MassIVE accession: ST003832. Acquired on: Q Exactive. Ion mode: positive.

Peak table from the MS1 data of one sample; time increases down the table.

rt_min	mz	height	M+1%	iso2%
11.22	231.061	1.1e5	-	-
11.22	567.061	1.0e5	-	-
11.22	206.066	8.6e4	-	-
11.22	176.038	8.0e4	-	-
11.22	708.223	7.7e4	-	-
11.22	426.991	6.5e4	-	-
11.22	683.070	5.9e4	-	-
11.22	270.083	5.2e4	-	-
11.22	304.066	4.9e4	-	-
11.22	176.055	4.3e4	-	-
11.22	590.047	4.1e4	-	-
11.22	314.108	3.9e4	-	-
11.24	620.071	1.1e5	-	-
11.24	351.103	9.4e4	-	-
11.24	458.022	9.3e4	-	-
11.24	708.652	7.2e4	-	-
11.24	745.992	5.0e4	-	-
11.24	163.075	4.5e4	-	-
11.24	741.036	4.4e4	-	-
11.27	481.123	2.9e5	22	-
11.27	441.066	2.9e5	-	-
11.27	369.100	2.6e5	-	-
11.27	529.988	2.5e5	-	-
11.27	340.087	2.5e5	-	-
11.27	261.060	1.6e5	-	-
11.27	619.946	1.5e5	-	-
11.27	303.047	1.2e5	-	-
11.27	356.058	1.2e5	-	-
11.27	296.097	1.1e5	-	-
11.27	190.107	1.1e5	-	-
11.27	476.033	1.1e5	-	-
11.27	712.006	9.6e4	-	-
11.27	364.065	8.8e4	-	-
11.27	184.067	8.1e4	-	-
11.27	452.103	6.8e4	-	-
11.27	228.123	5.9e4	-	-
11.27	708.795	5.6e4	-	-
11.27	226.067	5.4e4	-	-
11.27	826.592	5.3e4	-	-
11.27	907.370	5.0e4	-	-
11.27	212.087	4.6e4	-	-
11.27	162.040	4.3e4	-	-
11.27	272.037	4.0e4	-	-
11.27	336.056	3.8e4	-	-
11.29	174.040	3.8e5	-	-
11.29	366.096	3.6e5	-	-
11.29	830.590	3.5e5	-	-
11.29	589.044	2.0e5	-	-
11.29	279.071	8.7e4	-	-
11.29	351.066	7.3e4	-	-
11.29	301.053	6.5e4	-	-
11.29	214.099	6.0e4	-	-
11.29	538.084	5.5e4	-	-
11.29	333.093	4.9e4	-	-
11.29	188.055	4.8e4	-	-
11.29	611.025	4.2e4	-	-
11.29	128.071	3.9e4	-	-
11.32	382.078	1.6e5	-	-
11.32	289.114	1.4e5	-	-
11.32	292.118	1.3e5	-	-
11.32	361.087	9.6e4	-	-
11.32	530.133	8.1e4	-	-
11.32	620.322	6.0e4	-	-
11.32	240.142	4.3e4	-	-
11.34	126.055	5.9e4	-	-
11.34	512.122	5.2e4	-	-
11.34	301.066	5.2e4	-	-
11.34	381.082	4.0e4	-	-
11.37	744.082	2.4e5	24	-
11.37	831.923	9.9e4	-	-
11.37	823.259	7.2e4	-	-
11.37	243.026	5.5e4	-	-
11.37	261.037	4.4e4	-	-
11.37	157.061	3.9e4	-	-
11.39	353.093	1.5e5	-	-
11.39	116.034	1.2e5	-	-
11.39	74.023	1.0e5	-	-
11.39	706.014	9.5e4	-	-
11.39	462.978	5.6e4	-	-
11.39	768.082	5.5e4	-	-
11.39	383.069	5.0e4	-	-
11.39	178.048	4.2e4	-	-
11.39	366.066	4.0e4	-	-
11.42	431.102	3.3e5	12	10
11.42	319.113	2.6e5	-	-
11.42	88.039	2.3e5	-	-
11.42	215.006	1.3e5	-	-
11.42	362.119	6.4e4	-	-
11.42	256.263	5.7e4	-	-
11.42	184.108	4.2e4	-	-
11.42	296.131	3.9e4	-	-
11.44	434.105	2.4e5	-	-
11.44	621.192	1.9e5	-	-
11.44	484.276	1.2e5	-	-
11.44	172.061	5.4e4	-	-
11.44	163.079	4.3e4	-	-
11.47	242.642	4.9e5	25	-
11.47	375.114	2.7e5	15	-
11.47	203.150	1.2e5	-	-
11.47	710.792	6.9e4	-	-
11.47	449.077	6.4e4	-	-
11.47	262.139	4.2e4	-	-
11.47	480.989	4.2e4	-	-
11.47	228.232	3.9e4	-	-
11.47	284.053	3.9e4	-	-
11.49	710.506	2.7e5	-	-
11.49	414.951	3.8e4	-	-
11.51	709.647	4.3e5	40	-
11.51	993.305	2.1e5	-	-
11.51	365.069	1.3e5	-	-
11.51	360.113	1.2e5	-	-
11.51	831.672	1.0e5	-	-
11.51	993.104	7.9e4	-	-
11.51	290.145	7.4e4	-	-
11.51	269.076	6.6e4	-	-
11.51	831.007	6.3e4	-	-
11.51	307.065	5.5e4	-	-
11.51	831.588	5.1e4	-	-
11.51	78.896	5.1e4	-	-
11.51	245.077	3.9e4	-	-
11.54	710.363	4.9e5	-	-
11.54	363.150	3.9e5	13	-
11.54	631.169	3.7e5	26	-
11.54	621.443	3.0e5	-	-
11.54	993.706	2.4e5	-	-
11.54	621.568	2.2e5	-	-
11.54	287.087	2.2e5	-	-
11.54	994.107	1.3e5	-	-
11.54	249.071	1.2e5	-	-
11.54	158.045	1.1e5	-	-
11.54	424.156	1.1e5	-	-
11.54	712.791	8.2e4	-	-
11.54	408.161	7.1e4	-	-
11.54	996.506	5.6e4	-	-
11.54	823.425	5.3e4	-	-
11.54	78.881	5.2e4	-	-
11.54	241.082	4.2e4	-	-
11.54	410.086	4.2e4	-	-
11.56	621.317	2.8e5	-	-
11.56	993.506	2.7e5	15	-
11.56	404.025	2.0e5	-	-
11.56	350.155	1.9e5	14	-
11.56	827.754	1.9e5	78	-
11.56	452.151	9.0e4	-	-
11.56	469.000	8.8e4	-	-
11.56	475.203	4.6e4	-	-
11.56	461.001	3.9e4	-	-
11.59	462.992	2.5e5	-	-
11.59	621.693	1.6e5	-	-
11.59	446.022	1.4e5	-	-
11.59	621.067	1.3e5	-	-
11.59	711.932	9.6e4	-	-
11.59	621.819	9.2e4	-	-
11.59	355.027	9.0e4	-	-
11.59	994.307	9.0e4	-	-
11.59	461.996	6.5e4	-	-
11.59	832.006	4.4e4	-	-
11.59	371.001	4.1e4	-	-
11.62	997.105	5.5e4	-	-
11.62	177.087	4.5e4	-	-
11.62	426.007	4.1e4	-	-
11.64	232.014	2.2e5	21	-
11.64	263.087	1.2e5	-	-
11.64	394.090	8.9e4	-	-
11.64	408.106	5.3e4	-	-
11.67	295.051	9.4e4	-	-
11.67	196.982	8.1e4	-	-
11.67	388.087	5.4e4	-	-
11.67	463.995	4.9e4	-	-
11.69	993.906	1.9e5	-	-
11.69	330.029	1.3e5	-	-
11.69	482.997	1.3e5	-	-
11.69	712.648	1.2e5	-	-
11.69	367.035	5.5e4	-	-
11.69	313.064	4.8e4	-	-
11.69	996.906	4.3e4	-	-
11.72	712.218	2.6e5	-	-
11.72	338.071	2.2e5	16	-
11.72	712.504	1.9e5	-	-
11.72	830.922	1.3e5	-	-
11.72	746.098	8.3e4	28	-
11.72	831.088	8.2e4	-	-
11.72	410.073	5.8e4	-	-
11.72	996.705	5.8e4	-	-
11.72	230.027	4.8e4	-	-
11.72	291.082	4.5e4	-	-
11.72	161.056	4.1e4	-	-
11.72	96.044	3.9e4	-	-
11.74	252.993	4.0e5	-	-
11.74	181.008	3.9e5	-	-
11.74	645.130	1.0e5	-	-
11.74	268.967	7.0e4	-	-
11.74	215.066	6.8e4	-	-
11.74	334.984	4.9e4	-	-
11.74	997.305	4.4e4	-	-
11.74	336.077	4.2e4	-	-
11.74	623.692	3.9e4	-	-
11.77	712.361	2.2e5	-	-
11.77	343.084	1.4e5	-	-
11.77	311.112	1.1e5	-	-
11.77	308.108	1.0e5	-	-
11.77	351.066	6.7e4	-	-
11.77	408.006	5.6e4	-	-
11.77	232.043	5.3e4	-	-
11.77	322.069	4.8e4	-	-
11.77	412.961	4.0e4	-	-
11.77	329.032	3.8e4	-	-
11.79	234.077	1.8e5	-	-
11.79	362.062	1.7e5	-	-
11.79	623.441	6.8e4	-	-
11.79	623.568	6.5e4	-	-
11.79	364.098	6.4e4	-	-
11.79	164.060	4.5e4	-	-
11.82	467.996	5.5e4	-	-
11.82	830.255	5.1e4	-	-
11.82	250.051	4.1e4	-	-
11.84	712.075	1.9e5	-	-
11.84	238.038	1.3e5	-	-
11.84	175.181	8.4e4	-	-
11.87	172.024	1.1e5	-	-
11.87	174.998	4.0e4	-	-
11.89	712.935	4.3e4	-	-
11.89	70.570	4.0e4	-	-
11.92	618.164	1.2e5	-	-
11.92	623.191	5.2e4	-	-
11.92	72.081	4.8e4	-	-
11.95	307.083	3.7e5	-	-
11.95	164.103	1.3e5	-	-
11.95	189.179	7.9e4	-	-
11.95	831.256	5.9e4	-	-
11.95	89.107	5.8e4	-	-
11.95	613.199	5.6e4	-	-
11.97	641.149	1.8e5	21	14
11.97	669.078	1.6e5	25	48
11.97	146.165	1.5e5	-	-
11.97	657.123	1.3e5	24	-
11.97	651.114	1.0e5	-	-
11.97	259.092	8.0e4	-	-
11.97	484.116	7.8e4	-	-
11.97	231.043	7.7e4	-	-
11.97	623.317	6.7e4	-	-
11.97	284.098	5.8e4	-	-
11.97	298.187	5.2e4	-	-
11.97	191.139	4.2e4	-	-
11.97	845.165	4.2e4	-	-
12.00	590.089	9.4e4	17	-
12.00	454.097	5.4e4	-	-
12.02	270.148	2.5e5	9	-
12.02	195.025	1.2e5	-	-
12.02	236.051	7.7e4	-	-
12.02	340.028	7.0e4	-	-
12.02	307.585	6.6e4	-	-
12.02	324.085	4.0e4	-	-
12.05	117.114	1.4e5	-	-
12.05	248.076	7.9e4	-	-
12.05	207.109	7.6e4	-	-
12.05	556.138	4.5e4	-	-
12.07	278.087	6.3e4	-	-
12.10	263.087	3.9e5	10	-
12.10	245.077	1.3e5	-	-
12.10	247.056	7.9e4	-	-
12.10	380.075	7.6e4	-	-
12.10	716.983	4.6e4	-	-
12.10	322.078	4.2e4	-	-
12.12	249.072	1.8e5	-	-
12.12	428.084	9.4e4	-	-
12.12	84.044	8.3e4	-	-
12.12	286.055	5.1e4	-	-
12.12	711.125	5.0e4	-	-
12.18	564.998	1.2e5	21	-
12.18	990.915	1.2e5	30	35
12.18	97.029	8.9e4	-	-
12.18	97.027	8.0e4	-	-
12.18	528.926	7.4e4	31	25
12.18	561.969	5.8e4	-	-
12.18	604.922	5.3e4	-	-
12.18	563.949	5.2e4	-	-
12.18	985.971	5.0e4	-	-
12.20	523.972	3.9e5	22	14
12.20	506.959	3.4e5	-	-
12.20	323.058	1.4e5	-	-
12.20	320.054	1.4e5	-	-
12.20	201.039	9.7e4	-	-
12.20	215.081	9.7e4	-	-
12.20	569.953	8.8e4	24	-
12.20	363.050	7.2e4	-	-
12.20	191.012	6.2e4	-	-
12.20	522.933	4.6e4	-	-
12.20	312.092	4.4e4	-	-
12.23	364.098	4.8e5	11	-
12.23	444.031	3.1e5	10	-
12.23	528.941	8.9e4	-	-
12.23	360.047	8.0e4	-	-
12.23	621.938	6.6e4	-	-
12.23	194.016	6.2e4	-	-
12.23	142.939	4.7e4	-	-
12.23	830.340	3.9e4	-	-
12.23	524.955	3.8e4	-	-
12.25	365.082	5.5e4	-	-
12.28	466.013	4.0e4	-	-
12.30	384.077	1.5e5	13	16
12.30	292.982	4.9e4	-	-
12.33	189.160	1.6e5	11	-
12.33	310.008	1.1e5	-	-
12.33	389.032	9.9e4	-	-
12.33	698.970	7.4e4	30	-
12.33	307.077	7.3e4	-	-
12.33	905.826	4.1e4	-	-
12.36	215.016	3.6e5	7	-
12.36	297.056	2.7e5	19	13
12.36	256.030	1.2e5	14	-
12.36	341.003	7.8e4	-	-
12.36	264.071	5.3e4	-	-
12.41	236.998	1.1e5	-	-
12.41	331.007	4.1e4	-	-
12.43	697.987	4.8e4	-	-
12.43	278.012	3.8e4	-	-
12.46	606.084	1.2e5	17	-
12.46	507.962	8.4e4	-	-
12.48	505.961	4.0e5	-	-
12.48	546.988	2.3e5	19	-
12.48	369.249	1.7e5	24	-
12.48	543.959	4.4e4	-	-
12.51	505.975	1.7e5	-	-
12.51	527.941	1.0e5	-	-
12.51	522.988	1.0e5	-	-
12.51	112.051	7.4e4	-	-
12.51	356.075	6.9e4	-	-
12.51	603.938	3.9e4	-	-
12.53	116.071	2.9e5	7	5
12.56	621.318	3.9e4	-	-
12.59	191.139	4.5e4	-	-
12.61	188.055	2.4e5	10	-
12.61	384.053	1.0e5	-	-
12.61	115.087	6.9e4	-	-
12.61	362.071	5.9e4	-	-
12.64	266.050	5.2e4	-	-
12.66	306.093	4.7e5	13	-
12.66	328.075	3.2e5	12	-
12.66	271.006	1.1e5	-	-
12.66	263.087	9.0e4	-	-
12.66	286.980	4.7e4	-	-
12.69	344.049	6.5e4	-	-
12.71	292.988	1.9e5	9	-
12.74	392.082	8.9e4	20	-
12.74	221.003	5.1e4	-	-
12.74	414.064	4.1e4	-	-
12.82	424.102	1.6e5	16	-
12.82	199.143	6.4e4	-	-
12.90	144.102	2.1e5	-	-
12.90	340.063	8.6e4	-	-
12.90	330.072	5.4e4	-	-
12.90	162.132	5.0e4	-	-
12.92	146.165	3.5e5	6	-
12.92	129.139	6.8e4	-	-
12.95	328.057	3.5e5	11	-
12.95	350.039	4.9e4	-	-
12.97	177.033	5.7e4	-	-
12.97	344.031	4.2e4	-	-
13.05	309.079	1.1e5	-	-
13.13	545.968	3.1e5	-	-
13.13	190.050	4.2e4	-	-
13.13	581.004	4.0e4	-	-
13.15	104.071	3.5e5	-	-
13.15	563.977	1.4e5	19	19
13.15	176.139	9.5e4	-	-
13.15	100.112	8.7e4	-	-
13.15	567.964	4.2e4	-	-
13.18	586.994	4.3e5	26	16
13.18	545.983	1.6e5	-	-
13.18	562.993	1.5e5	15	-
13.18	567.949	1.2e5	-	-
13.18	643.943	4.5e4	-	-
13.18	561.944	4.1e4	-	-
13.18	988.412	4.1e4	-	-
13.21	546.968	9.0e4	-	-
13.21	603.024	5.0e4	-	-
13.23	585.960	8.0e4	-	-
13.23	467.108	7.4e4	-	-
13.23	988.823	6.7e4	-	-
13.23	405.009	5.3e4	-	-
13.23	583.964	4.7e4	-	-
13.23	363.055	4.0e4	-	-
13.26	152.057	1.3e5	-	-
13.26	598.068	1.1e5	22	-
13.26	988.939	4.6e4	-	-
13.26	568.949	4.1e4	-	-
13.28	988.705	8.4e4	-	-
13.28	988.884	5.2e4	-	-
13.31	177.087	7.8e4	-	-
13.31	250.051	4.1e4	-	-
13.34	988.765	8.9e4	35	-
13.36	988.646	1.0e5	-	-
13.36	988.528	8.1e4	-	-
13.41	988.469	6.3e4	32	-
13.54	246.181	3.7e5	11	-
13.54	137.117	9.0e4	-	-
13.54	129.102	8.9e4	-	-
13.57	154.124	2.3e5	-	-
13.57	199.091	1.5e5	-	-
